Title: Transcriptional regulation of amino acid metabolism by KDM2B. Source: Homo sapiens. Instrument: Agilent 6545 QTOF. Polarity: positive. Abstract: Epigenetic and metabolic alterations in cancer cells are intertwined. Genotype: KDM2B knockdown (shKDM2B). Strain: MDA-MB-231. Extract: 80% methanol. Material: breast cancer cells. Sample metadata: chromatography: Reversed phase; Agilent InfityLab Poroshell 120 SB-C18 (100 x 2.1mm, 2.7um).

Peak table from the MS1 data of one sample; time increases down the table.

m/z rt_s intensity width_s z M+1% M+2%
299.6249 510 9.1e5 24 - - -
181.9868 510 4.1e5 4 - - -
139.1115 510 1.7e5 12 - - -
224.9707 510 1.9e5 27 - - -
316.1751 511 1.7e5 6 - - -
128.1068 512 5.8e5 32 - - -
109.1012 513 5.9e5 6 - - -
657.7302 515 4.6e5 4 3 128 -
181.9867 515 4.2e5 9 - - -
325.2077 515 1.6e5 4 - - -
276.1795 515 3.3e5 11 - - -
332.2061 516 4.0e5 45 - - -
575.1291 517 4.3e5 5 1 28 11
360.2380 517 3.3e5 10 1 21 -
406.2428 517 1.8e5 16 - - -
434.2741 518 2.0e5 15 1 25 -
113.0962 518 1.8e5 4 - - -
359.2285 519 1.1e6 5 - - -
550.1135 519 1.9e5 5 - - -
316.2263 519 1.6e5 17 - - -
503.3055 520 2.7e5 5 1 30 -
549.9117 520 2.4e5 5 - - -
687.1391 520 2.3e5 5 - - -
687.3881 520 2.0e5 5 - - -
366.1746 520 1.9e5 5 1 21 -
548.3641 520 1.7e5 5 1 27 -
194.1172 521 4.5e5 348 - - -
232.1537 521 2.9e5 28 - - -
346.2222 521 1.7e5 4 - - -
471.2815 521 1.7e5 4 1 29 -
320.2057 522 2.4e5 45 1 16 -
190.1069 522 2.3e5 5 - - -
155.0700 522 2.2e5 3 - - -
336.2012 522 1.9e5 19 - - -
235.1685 522 1.7e5 114 - - -
382.0976 524 5.6e5 4 2 32 -
761.1939 524 5.1e5 4 1 27 18
253.2464 524 1.8e5 9 3 45 -
238.1067 525 6.5e5 4 - - -
229.1429 525 2.0e5 11 - - -
330.1903 525 1.9e5 101 - - -
274.2008 525 8.0e5 10 1 15 -
246.1692 525 6.9e5 11 1 13 -
350.2065 526 3.0e5 4 1 16 -
444.5106 526 1.5e5 5 - - -
215.1273 526 1.4e5 53 - - -
205.0025 527 5.8e5 331 - - -
276.1437 527 4.1e5 12 1 14 -
366.1745 527 3.4e5 4 1 17 -
481.1746 527 2.6e5 4 1 21 -
444.7615 527 1.9e5 6 2 28 -
143.1063 527 3.3e5 6 - - -
86.0605 527 2.4e5 31 - - -
592.3457 527 2.3e5 6 3 91 -
336.6477 527 2.0e5 15 3 55 -
604.3528 528 2.0e5 4 1 26 -
145.9895 528 1.7e5 369 - - -
373.2433 530 6.4e5 4 - - -
272.1305 530 8.7e5 4 1 19 -
460.1206 532 2.3e5 5 1 24 -
346.2219 532 1.8e5 7 - - -
260.1848 532 2.8e5 31 - - -
418.2422 532 1.9e5 16 - - -
390.2112 532 1.9e5 26 - - -
826.6481 532 1.7e5 3 - - -
342.3135 533 1.5e5 12 3 37 -
97.0650 534 2.5e5 246 - - -
241.0152 534 1.8e5 5 - - -
272.0336 535 6.9e5 4 - - -
240.0074 535 5.2e5 5 - - -
290.2687 535 3.9e5 7 - - -
167.1062 535 2.5e5 9 1 11 -
290.9310 535 1.6e5 8 - - -
249.0078 535 1.4e5 6 - - -
284.6650 535 3.6e5 5 2 34 -
319.6197 535 2.1e5 7 3 66 -
409.1430 535 1.7e5 5 1 19 29
777.4077 536 2.0e5 5 3 123 -
587.3051 536 1.7e5 4 2 99 -
304.9444 536 1.7e5 7 3 62 -
341.9793 536 1.7e5 10 - - -
434.9005 536 1.6e5 7 - - -
341.3196 537 6.4e5 21 3 64 -
583.5569 537 3.9e5 4 2 51 -
583.3062 537 3.0e5 5 2 90 -
290.5971 537 2.5e5 9 - - -
274.1642 537 2.1e5 21 - - -
587.5568 537 2.0e5 4 2 48 -
316.1752 537 1.8e5 8 - - -
366.2010 537 3.5e5 5 1 22 -
213.1117 537 1.4e5 14 - - -
291.2573 538 1.5e5 10 - - -
258.1696 539 5.5e5 6 - - -
276.1257 539 4.2e5 4 1 15 -
303.2270 539 3.3e5 5 - - -
288.1949 539 2.4e5 44 - - -
547.3311 539 2.2e5 4 1 22 -
286.2006 540 1.5e5 20 - - -
86.0968 540 2.3e5 6 - - -
830.4427 540 1.4e5 4 3 130 -
